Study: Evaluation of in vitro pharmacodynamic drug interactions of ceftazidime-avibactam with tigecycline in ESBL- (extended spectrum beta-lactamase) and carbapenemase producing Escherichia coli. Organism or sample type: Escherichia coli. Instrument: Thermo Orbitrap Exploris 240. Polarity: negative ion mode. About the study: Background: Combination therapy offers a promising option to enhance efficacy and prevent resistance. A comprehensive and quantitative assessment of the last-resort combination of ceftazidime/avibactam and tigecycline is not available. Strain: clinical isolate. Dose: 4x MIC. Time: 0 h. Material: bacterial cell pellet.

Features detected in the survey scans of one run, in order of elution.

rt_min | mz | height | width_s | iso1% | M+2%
2.38 | 131.0716 | 3.5e5 | 24 | - | -
2.38 | 408.1372 | 9.9e4 | 7 | 15 | 46
2.39 | 171.0679 | 3.4e5 | 3 | - | -
2.39 | 186.0788 | 2.2e5 | 4 | - | -
2.39 | 213.0897 | 1.7e5 | 3 | - | -
2.39 | 198.0788 | 1.6e5 | 3 | - | -
2.39 | 172.0632 | 1.4e5 | 5 | - | -
2.39 | 225.0897 | 1.2e5 | 3 | - | -
2.39 | 210.0788 | 1.1e5 | 3 | - | -
2.39 | 212.0945 | 1.1e5 | 4 | - | -
2.39 | 204.9349 | 9.9e4 | 6 | - | -
2.39 | 189.0785 | 9.2e4 | 4 | - | -
2.40 | 83.0252 | 1.3e6 | 9 | - | -
2.40 | 65.0146 | 1.0e6 | 13 | - | -
2.40 | 109.0409 | 4.9e5 | 3 | - | -
2.40 | 107.0365 | 3.4e5 | 3 | - | -
2.40 | 145.0522 | 3.2e5 | 3 | - | -
2.40 | 124.0518 | 2.8e5 | 3 | - | -
2.40 | 107.0446 | 2.5e5 | 3 | - | -
2.40 | 194.9740 | 2.4e5 | 6 | - | -
2.40 | 157.0523 | 1.9e5 | 3 | - | -
2.40 | 372.1606 | 1.8e5 | 7 | 20 | -
2.40 | 133.0522 | 1.8e5 | 3 | - | -
2.40 | 120.0569 | 1.8e5 | 3 | - | -
2.40 | 118.0413 | 1.8e5 | 3 | - | -
2.40 | 159.0679 | 1.6e5 | 4 | - | -
2.40 | 163.0628 | 1.5e5 | 3 | - | -
2.40 | 131.0365 | 1.3e5 | 3 | - | -
2.40 | 148.0519 | 1.3e5 | 3 | - | -
2.40 | 123.0566 | 1.1e5 | 3 | - | -
2.40 | 173.0835 | 1.1e5 | 3 | - | -
2.40 | 105.0460 | 1.1e5 | 3 | - | -
2.40 | 134.0362 | 1.0e5 | 4 | - | -
2.40 | 147.0679 | 1.0e5 | 4 | - | -
2.40 | 122.0362 | 1.0e5 | 3 | - | -
2.40 | 136.0518 | 9.5e4 | 3 | - | -
2.40 | 196.9722 | 9.3e4 | 6 | - | -
2.40 | 121.0522 | 8.8e4 | 3 | - | -
2.40 | 175.0628 | 8.7e4 | 4 | - | -
2.41 | 435.1562 | 1.5e5 | 6 | - | -
2.42 | 329.0855 | 1.1e6 | 8 | 11 | -
2.43 | 61.0182 | 2.1e6 | 17 | - | -
2.43 | 266.0897 | 9.2e5 | 8 | - | -
2.43 | 312.0953 | 6.3e5 | 8 | 15 | -
2.43 | 377.2049 | 1.3e5 | 28 | 17 | -
2.44 | 82.9542 | 8.4e5 | 5 | - | -
2.44 | 136.8634 | 4.7e5 | 9 | - | -
2.44 | 84.9513 | 2.9e5 | 5 | - | -
2.45 | 424.1499 | 1.3e5 | 5 | 22 | 38
2.49 | 203.9397 | 3.1e5 | 4 | - | -
2.49 | 275.0115 | 1.4e5 | 4 | - | -
2.50 | 155.0020 | 5.0e5 | 4 | - | -
2.50 | 136.8633 | 4.3e5 | 3 | - | -
2.52 | 410.1495 | 9.3e4 | 7 | - | -
2.53 | 374.1729 | 1.7e5 | 8 | 25 | -
2.53 | 145.0522 | 1.2e5 | 11 | - | -
2.53 | 437.1685 | 1.2e5 | 6 | 20 | -
2.54 | 133.9919 | 3.6e5 | 7 | - | -
2.55 | 61.0182 | 2.1e6 | 11 | - | -
2.55 | 155.0020 | 4.9e5 | 36 | - | -
2.55 | 136.8634 | 4.2e5 | 3 | - | -
2.55 | 171.8321 | 2.8e5 | 15 | - | -
2.59 | 146.9662 | 4.0e5 | 26 | - | -
2.59 | 168.8365 | 2.0e5 | 13 | - | -
2.59 | 275.0115 | 9.6e4 | 3 | - | -
2.60 | 171.0680 | 2.1e5 | 7 | - | -
2.60 | 194.9740 | 1.9e5 | 7 | - | -
2.60 | 186.0788 | 1.3e5 | 5 | - | -
2.60 | 213.0897 | 9.2e4 | 6 | - | -
2.60 | 172.0632 | 9.1e4 | 7 | - | -
2.63 | 94.9951 | 1.7e5 | 6 | - | -
2.63 | 198.0788 | 1.1e5 | 8 | - | -
2.65 | 263.1404 | 1.3e5 | 8 | 17 | -
2.66 | 202.1087 | 1.8e5 | 8 | - | -
2.67 | 107.0365 | 3.0e5 | 2 | - | -
2.67 | 132.0569 | 2.2e5 | 2 | - | -
2.67 | 118.0413 | 1.4e5 | 3 | - | -
2.69 | 107.0446 | 2.7e5 | 5 | - | -
2.69 | 186.0787 | 1.3e5 | 3 | - | -
2.69 | 105.0460 | 1.1e5 | 5 | - | -
2.69 | 159.0680 | 1.1e5 | 10 | - | -
2.69 | 224.8037 | 9.2e4 | 5 | - | -
2.71 | 132.8680 | 1.8e6 | 60 | - | -
2.71 | 376.1652 | 6.2e5 | 12 | - | -
2.71 | 136.8634 | 5.0e5 | 9 | - | -
2.72 | 73.0296 | 1.1e6 | 60 | - | -
2.73 | 61.0182 | 2.1e6 | 15 | - | -
2.73 | 83.0252 | 1.6e6 | 3 | - | -
2.73 | 65.0146 | 1.0e6 | 21 | - | -
2.73 | 109.0409 | 5.7e5 | 2 | - | -
2.73 | 107.0364 | 4.3e5 | 2 | - | -
2.73 | 145.0521 | 3.6e5 | 2 | - | -
2.73 | 124.0518 | 3.3e5 | 2 | - | -
2.73 | 132.0569 | 2.5e5 | 2 | - | -
2.73 | 65.9986 | 2.1e5 | 2 | - | -
2.73 | 120.0569 | 2.0e5 | 2 | - | -
2.73 | 92.0255 | 2.0e5 | 14 | - | -
2.73 | 131.0365 | 1.9e5 | 5 | - | -
2.73 | 130.0412 | 1.9e5 | 2 | - | -
2.73 | 157.0523 | 1.8e5 | 2 | - | -
2.73 | 159.0679 | 1.7e5 | 2 | - | -
2.73 | 148.0518 | 1.4e5 | 2 | - | -
2.73 | 123.0566 | 1.4e5 | 2 | - | -
2.73 | 110.0361 | 1.3e5 | 2 | - | -
2.73 | 147.0676 | 1.2e5 | 2 | - | -
2.73 | 134.0362 | 1.1e5 | 5 | - | -
2.73 | 122.0361 | 1.1e5 | 2 | - | -
2.73 | 121.0521 | 1.0e5 | 7 | - | -
2.73 | 138.0675 | 9.6e4 | 8 | - | -
2.73 | 150.0675 | 9.2e4 | 9 | - | -
2.73 | 96.0568 | 8.8e4 | 8 | - | -
2.74 | 136.8633 | 3.4e5 | 2 | - | -
2.74 | 261.1281 | 1.1e5 | 9 | - | -
2.75 | 340.1883 | 1.8e6 | 10 | 17 | 2
2.75 | 378.1623 | 2.2e5 | 11 | - | -
2.75 | 377.1687 | 1.1e5 | 11 | - | -
2.75 | 282.0395 | 1.1e5 | 9 | - | -
2.76 | 403.1842 | 1.2e6 | 11 | 16 | 4
2.76 | 303.0837 | 1.3e5 | 8 | - | -
2.76 | 473.2259 | 1.0e5 | 7 | 18 | -
2.77 | 379.1015 | 5.8e5 | 7 | 15 | -
2.77 | 145.0522 | 2.5e5 | 2 | - | -
2.77 | 136.0284 | 1.6e5 | 9 | - | -
2.77 | 289.0680 | 1.1e5 | 7 | - | -
2.77 | 136.0518 | 1.1e5 | 2 | - | -
2.77 | 147.0679 | 9.9e4 | 3 | - | -
2.78 | 281.0362 | 1.1e6 | 9 | - | -
2.78 | 121.0297 | 9.8e5 | 9 | - | -
2.78 | 293.0520 | 5.9e5 | 9 | - | -
2.78 | 232.9299 | 3.4e5 | 9 | - | -
2.79 | 106.0412 | 1.5e6 | 2 | - | -
2.79 | 136.8634 | 2.9e5 | 2 | - | -
2.79 | 234.9567 | 1.2e5 | 9 | - | -
2.79 | 299.1152 | 1.1e5 | 9 | 18 | -
2.79 | 673.9648 | 8.7e4 | 41 | - | -
2.80 | 217.0345 | 1.5e5 | 11 | - | -
2.80 | 171.0081 | 1.2e5 | 12 | - | -
2.81 | 309.0259 | 3.2e5 | 9 | 13 | -
2.82 | 83.0252 | 1.0e6 | 7 | - | -
2.82 | 220.0090 | 2.4e5 | 12 | - | -
2.82 | 115.0039 | 1.9e5 | 13 | - | -
2.82 | 234.9277 | 1.8e5 | 9 | - | -
2.82 | 332.9920 | 1.6e5 | 9 | - | -
2.82 | 145.0522 | 1.5e5 | 3 | - | -
2.83 | 171.0679 | 1.9e5 | 3 | - | -
2.83 | 158.9393 | 1.2e5 | 160 | - | -
2.83 | 159.0680 | 1.2e5 | 3 | - | -
2.84 | 314.2089 | 4.8e5 | 9 | 16 | -
2.84 | 377.2049 | 1.9e5 | 8 | - | -
2.84 | 192.9900 | 9.4e4 | 13 | - | -
2.85 | 136.8634 | 3.8e5 | 4 | - | -
2.85 | 350.1859 | 9.2e4 | 8 | - | -
2.89 | 129.0195 | 1.0e5 | 19 | - | -
2.90 | 110.9759 | 2.8e5 | 6 | - | -
2.90 | 157.0523 | 9.1e4 | 4 | - | -
2.91 | 61.0182 | 2.0e6 | 6 | - | -
2.91 | 194.9740 | 1.3e5 | 4 | - | -
2.92 | 101.0246 | 2.1e5 | 11 | - | -
2.95 | 167.8369 | 5.4e5 | 8 | - | -
2.97 | 172.0982 | 2.1e5 | 9 | 11 | -
2.98 | 232.9249 | 9.7e4 | 17 | - | -
2.99 | 168.8365 | 3.3e5 | 14 | - | -
2.99 | 172.8323 | 1.0e5 | 14 | - | -
3.00 | 83.0252 | 9.4e5 | 11 | - | -
3.00 | 65.0146 | 7.0e5 | 9 | - | -
3.00 | 145.0523 | 2.1e5 | 4 | - | -
3.01 | 203.9397 | 2.7e5 | 7 | - | -
3.01 | 194.9740 | 2.6e5 | 4 | - | -
3.01 | 171.0679 | 2.3e5 | 4 | - | -
3.01 | 186.0788 | 1.7e5 | 4 | - | -
3.01 | 159.0680 | 1.4e5 | 4 | - | -
3.01 | 275.0115 | 1.4e5 | 3 | - | -
3.01 | 157.0523 | 1.3e5 | 4 | - | -
3.01 | 196.9721 | 1.1e5 | 4 | - | -
3.01 | 163.0628 | 1.1e5 | 5 | - | -
3.01 | 198.0788 | 1.1e5 | 4 | - | -
3.01 | 172.0632 | 8.9e4 | 4 | - | -
3.01 | 213.0897 | 8.9e4 | 4 | - | -
3.02 | 229.1560 | 1.9e6 | 18 | 11 | -
3.03 | 170.8335 | 5.2e5 | 14 | - | -
3.03 | 172.8304 | 2.6e5 | 14 | 10 | 39
3.06 | 180.9238 | 4.1e5 | 16 | 4 | -
3.08 | 61.0182 | 2.0e6 | 3 | - | -
3.11 | 125.0471 | 8.9e4 | 9 | - | -
3.14 | 146.9662 | 1.6e6 | 9 | - | -
3.14 | 244.8974 | 3.2e5 | 6 | - | -
3.15 | 221.8749 | 3.9e5 | 6 | - | -
3.15 | 243.8996 | 3.5e5 | 6 | - | -
3.15 | 197.8524 | 2.5e5 | 11 | - | -
3.15 | 195.8555 | 2.4e5 | 11 | - | -
3.15 | 304.1153 | 2.0e5 | 15 | - | -
3.15 | 223.8727 | 2.0e5 | 6 | - | -
3.15 | 209.9493 | 1.9e5 | 5 | 16 | 15
3.15 | 159.8871 | 1.4e5 | 8 | - | -
3.15 | 161.9139 | 1.3e5 | 8 | - | -
3.17 | 145.0522 | 1.3e5 | 3 | - | -
3.17 | 217.8784 | 9.0e4 | 7 | - | -
3.18 | 245.8950 | 1.3e5 | 6 | - | -
3.19 | 194.8559 | 4.3e5 | 10 | - | -
3.19 | 196.8531 | 3.0e5 | 9 | - | -
3.19 | 198.8511 | 1.2e5 | 9 | - | -
3.24 | 153.0196 | 4.6e5 | 18 | 9 | -
3.24 | 136.8634 | 3.9e5 | 18 | - | -
3.25 | 340.2247 | 1.4e5 | 14 | 20 | -
3.27 | 155.0020 | 4.6e5 | 6 | - | -
3.27 | 129.0559 | 3.7e5 | 14 | - | -
3.27 | 107.0365 | 2.4e5 | 4 | - | -
3.27 | 145.0522 | 2.2e5 | 3 | - | -
3.27 | 194.9740 | 1.9e5 | 3 | - | -
3.27 | 130.0413 | 1.4e5 | 4 | - | -
3.27 | 159.0680 | 1.2e5 | 4 | - | -
3.27 | 186.0788 | 1.2e5 | 4 | - | -
3.27 | 118.0413 | 1.2e5 | 4 | - | -
3.27 | 157.0523 | 1.1e5 | 4 | - | -
3.27 | 163.0628 | 1.1e5 | 4 | - | -
3.27 | 148.0519 | 1.0e5 | 4 | - | -
3.27 | 134.0362 | 9.0e4 | 4 | - | -
3.27 | 136.0518 | 8.9e4 | 4 | - | -
3.28 | 65.0146 | 5.7e5 | 9 | - | -
3.28 | 107.0446 | 2.1e5 | 4 | - | -
3.28 | 132.0569 | 1.9e5 | 4 | - | -
3.28 | 133.0522 | 1.2e5 | 4 | - | -
3.28 | 60.0185 | 9.0e4 | 6 | - | -
3.28 | 131.0365 | 8.9e4 | 4 | - | -
3.31 | 169.8340 | 9.9e5 | 31 | - | -
3.31 | 173.8293 | 1.5e5 | 33 | - | -
3.32 | 149.0280 | 1.7e5 | 41 | - | -
3.34 | 155.0020 | 5.0e5 | 3 | - | -
3.34 | 131.0352 | 3.3e5 | 12 | 5 | -
3.34 | 208.9348 | 1.0e5 | 25 | - | -
3.35 | 167.8369 | 1.0e6 | 15 | - | -
3.35 | 99.0089 | 7.5e5 | 13 | - | -
3.35 | 171.8320 | 4.2e5 | 25 | - | -
3.36 | 132.8680 | 1.5e6 | 33 | - | -
3.36 | 172.9581 | 1.6e5 | 29 | - | -
3.40 | 106.0412 | 1.7e6 | 4 | - | -
3.41 | 61.0182 | 2.0e6 | 4 | - | -
3.41 | 180.9238 | 4.3e5 | 26 | - | -
3.43 | 275.1040 | 2.6e5 | 10 | 16 | -
3.43 | 293.1510 | 1.7e5 | 14 | 18 | -
3.43 | 182.9217 | 1.7e5 | 42 | - | -
3.44 | 145.0522 | 2.5e5 | 2 | - | -
3.44 | 107.0365 | 2.5e5 | 2 | - | -
3.44 | 107.0446 | 2.2e5 | 2 | - | -
3.44 | 131.0365 | 1.2e5 | 2 | - | -
3.46 | 330.2039 | 1.9e5 | 33 | - | -
3.48 | 155.0020 | 4.9e5 | 13 | - | -
3.48 | 190.0546 | 2.5e5 | 12 | - | -
3.49 | 61.0182 | 1.9e6 | 2 | - | -
3.49 | 179.0383 | 1.3e5 | 5 | - | -
3.50 | 151.0263 | 3.1e5 | 6 | - | -
3.51 | 232.9249 | 1.1e5 | 27 | - | -
3.51 | 227.9842 | 1.0e5 | 8 | - | -
3.52 | 61.0182 | 2.1e6 | 8 | - | -
3.56 | 73.0296 | 1.0e6 | 25 | - | -
3.56 | 107.0446 | 2.9e5 | 4 | - | -
3.56 | 130.0413 | 2.2e5 | 4 | - | -
3.56 | 131.0365 | 1.3e5 | 6 | - | -
3.56 | 105.0460 | 1.3e5 | 4 | - | -
3.56 | 122.0362 | 9.5e4 | 5 | - | -
3.56 | 134.0726 | 8.8e4 | 4 | - | -
3.57 | 155.0020 | 5.2e5 | 8 | - | -
3.58 | 194.9740 | 4.6e5 | 3 | - | -
3.58 | 171.0679 | 4.0e5 | 2 | - | -
3.58 | 203.9397 | 3.6e5 | 11 | 7 | 48
3.58 | 275.0115 | 3.4e5 | 2 | - | -
3.58 | 186.0788 | 2.1e5 | 3 | 9 | -
3.58 | 157.0522 | 1.9e5 | 4 | - | -
3.58 | 196.9722 | 1.8e5 | 2 | - | -
3.58 | 159.0679 | 1.8e5 | 4 | - | -
3.58 | 204.9350 | 1.6e5 | 2 | - | -
3.58 | 213.0897 | 1.6e5 | 2 | - | -
3.58 | 198.0787 | 1.4e5 | 2 | - | -
3.58 | 172.0632 | 1.4e5 | 2 | - | -
3.58 | 163.0628 | 1.4e5 | 4 | - | -
3.58 | 277.0096 | 1.3e5 | 4 | - | -
3.58 | 225.0897 | 1.3e5 | 2 | - | -
3.58 | 210.0788 | 1.1e5 | 2 | - | -
3.58 | 183.0679 | 1.0e5 | 2 | - | -
3.58 | 175.0627 | 1.0e5 | 2 | - | -
3.58 | 237.0896 | 1.0e5 | 2 | - | -
3.58 | 173.0837 | 9.9e4 | 2 | - | -
3.58 | 189.0785 | 9.3e4 | 3 | - | -
3.58 | 200.0945 | 9.2e4 | 2 | - | -
3.58 | 212.0944 | 9.1e4 | 2 | - | -
3.59 | 83.0252 | 1.1e6 | 11 | - | -
3.59 | 65.0146 | 7.6e5 | 10 | - | -
3.59 | 109.0409 | 5.3e5 | 6 | 6 | -
3.59 | 91.0303 | 3.9e5 | 6 | 6 | -
3.59 | 107.0365 | 3.4e5 | 5 | - | -
3.59 | 145.0522 | 3.0e5 | 4 | - | -
3.59 | 132.0569 | 2.7e5 | 4 | - | -
3.59 | 124.0518 | 2.7e5 | 10 | - | -
3.59 | 92.0255 | 1.8e5 | 7 | - | -
3.59 | 120.0569 | 1.8e5 | 5 | - | -
3.59 | 133.0522 | 1.6e5 | 10 | - | -
3.59 | 82.0299 | 1.6e5 | 5 | - | -
3.59 | 118.0412 | 1.5e5 | 11 | - | -
3.59 | 123.0566 | 1.2e5 | 4 | - | -
3.59 | 148.0518 | 1.2e5 | 6 | - | -
3.59 | 136.0518 | 9.6e4 | 10 | - | -
3.59 | 150.0675 | 9.5e4 | 5 | - | -
3.59 | 147.0680 | 9.5e4 | 5 | - | -
3.59 | 110.0361 | 9.3e4 | 10 | - | -
3.64 | 136.8634 | 3.8e5 | 8 | - | -
3.64 | 152.0234 | 1.1e5 | 4 | - | -
3.68 | 171.0679 | 3.2e5 | 3 | - | -
3.68 | 194.9739 | 2.4e5 | 4 | - | -
3.68 | 198.0788 | 1.7e5 | 3 | - | -
3.68 | 213.0897 | 1.6e5 | 4 | - | -
3.68 | 159.0678 | 1.4e5 | 4 | - | -
3.68 | 172.0632 | 1.3e5 | 3 | - | -
3.68 | 225.0897 | 1.2e5 | 4 | - | -
3.68 | 196.9722 | 1.0e5 | 3 | - | -
3.68 | 175.0628 | 9.8e4 | 3 | - | -
3.68 | 200.0944 | 8.8e4 | 4 | - | -
3.68 | 185.0834 | 8.8e4 | 3 | - | -
3.70 | 83.0252 | 1.3e6 | 12 | - | -
3.70 | 133.0522 | 1.6e5 | 6 | - | -
3.71 | 151.0222 | 9.9e4 | 4 | - | -
3.73 | 152.0297 | 8.1e5 | 7 | 8 | -
3.73 | 65.0146 | 7.6e5 | 7 | - | -
3.73 | 304.1153 | 3.1e5 | 14 | - | -
3.73 | 366.9802 | 1.1e5 | 14 | - | -
3.74 | 61.0182 | 2.1e6 | 12 | - | -
3.74 | 325.0419 | 5.9e5 | 15 | 12 | -
3.74 | 248.9248 | 4.4e5 | 16 | - | -
3.74 | 151.0231 | 1.0e5 | 7 | - | -
3.75 | 136.8634 | 2.2e5 | 3 | - | -
3.77 | 110.0361 | 1.2e5 | 13 | - | -
3.77 | 393.1536 | 1.0e5 | 11 | 17 | -
3.78 | 214.0220 | 4.2e5 | 21 | 7 | -
3.78 | 108.0205 | 2.5e5 | 10 | - | -
3.78 | 152.0234 | 2.2e5 | 14 | - | -
3.79 | 250.9226 | 2.6e5 | 16 | - | -
3.80 | 364.9820 | 2.6e5 | 15 | - | -
3.80 | 186.0788 | 2.3e5 | 6 | - | -
3.80 | 157.0522 | 2.2e5 | 6 | - | -
3.80 | 163.0628 | 2.0e5 | 7 | - | -
3.80 | 131.0365 | 1.5e5 | 8 | - | -
3.80 | 136.0518 | 1.0e5 | 12 | - | -
3.81 | 341.0159 | 2.7e5 | 14 | - | -
3.82 | 73.0296 | 1.2e6 | 19 | - | -
3.82 | 250.9516 | 3.2e5 | 20 | - | -
3.82 | 173.0836 | 8.7e4 | 11 | - | -
3.83 | 170.0920 | 8.4e5 | 9 | - | -
3.83 | 109.0409 | 5.8e5 | 4 | - | -
3.83 | 91.0303 | 4.4e5 | 4 | - | -
3.83 | 107.0365 | 4.3e5 | 2 | - | -
3.83 | 107.0446 | 3.7e5 | 2 | - | -
3.83 | 145.0522 | 3.6e5 | 2 | - | -
3.83 | 132.0569 | 2.9e5 | 4 | - | -
3.83 | 236.0040 | 2.0e5 | 22 | - | -
3.83 | 120.0569 | 1.9e5 | 4 | - | -
3.83 | 92.0255 | 1.9e5 | 6 | - | -
3.83 | 130.0413 | 1.8e5 | 4 | - | -
3.83 | 118.0412 | 1.8e5 | 6 | - | -
3.83 | 159.0679 | 1.5e5 | 7 | - | -
3.83 | 148.0519 | 1.4e5 | 2 | - | -
3.83 | 122.0362 | 1.3e5 | 2 | - | -
3.83 | 123.0566 | 1.3e5 | 8 | - | -
3.83 | 134.0362 | 1.2e5 | 2 | - | -
3.83 | 121.0522 | 1.1e5 | 6 | - | -
3.83 | 150.0675 | 1.1e5 | 4 | - | -
3.83 | 105.0460 | 1.1e5 | 6 | - | -
3.83 | 147.0681 | 1.0e5 | 6 | - | -
3.83 | 138.0675 | 1.0e5 | 7 | - | -
3.83 | 134.0726 | 9.0e4 | 5 | - | -
3.84 | 136.8634 | 2.3e5 | 5 | - | -
3.85 | 61.0182 | 2.1e6 | 5 | - | -
3.87 | 348.1605 | 2.5e5 | 16 | 15 | -
3.90 | 61.0182 | 2.1e6 | 3 | - | -
3.90 | 215.1403 | 1.6e5 | 15 | - | -
3.91 | 136.8634 | 3.1e5 | 7 | - | -
3.92 | 155.0019 | 4.8e5 | 21 | - | -
3.94 | 61.0182 | 2.0e6 | 4 | - | -
3.96 | 83.0252 | 1.1e6 | 4 | - | -
3.96 | 65.9986 | 1.4e5 | 5 | - | -
3.98 | 169.8338 | 9.4e4 | 15 | - | -
3.99 | 65.0146 | 9.7e5 | 8 | - | -
3.99 | 109.0409 | 5.6e5 | 4 | - | -
3.99 | 91.0303 | 3.7e5 | 4 | - | -
3.99 | 107.0365 | 3.6e5 | 4 | - | -
3.99 | 145.0522 | 3.4e5 | 4 | - | -
3.99 | 124.0518 | 3.1e5 | 4 | - | -
3.99 | 132.0569 | 2.9e5 | 4 | - | -
3.99 | 107.0445 | 2.9e5 | 4 | - | -
3.99 | 194.9739 | 2.2e5 | 4 | - | -
3.99 | 120.0569 | 2.0e5 | 4 | - | -
3.99 | 92.0255 | 2.0e5 | 4 | - | -
3.99 | 203.9397 | 2.0e5 | 5 | - | -
3.99 | 130.0412 | 1.8e5 | 4 | - | -
3.99 | 133.0522 | 1.8e5 | 4 | - | -
3.99 | 171.0679 | 1.7e5 | 5 | - | -
3.99 | 118.0413 | 1.7e5 | 4 | - | -
3.99 | 157.0522 | 1.6e5 | 4 | - | -
3.99 | 159.0679 | 1.5e5 | 4 | - | -
3.99 | 163.0628 | 1.4e5 | 4 | - | -
3.99 | 186.0788 | 1.3e5 | 4 | - | -
3.99 | 131.0365 | 1.3e5 | 5 | - | -
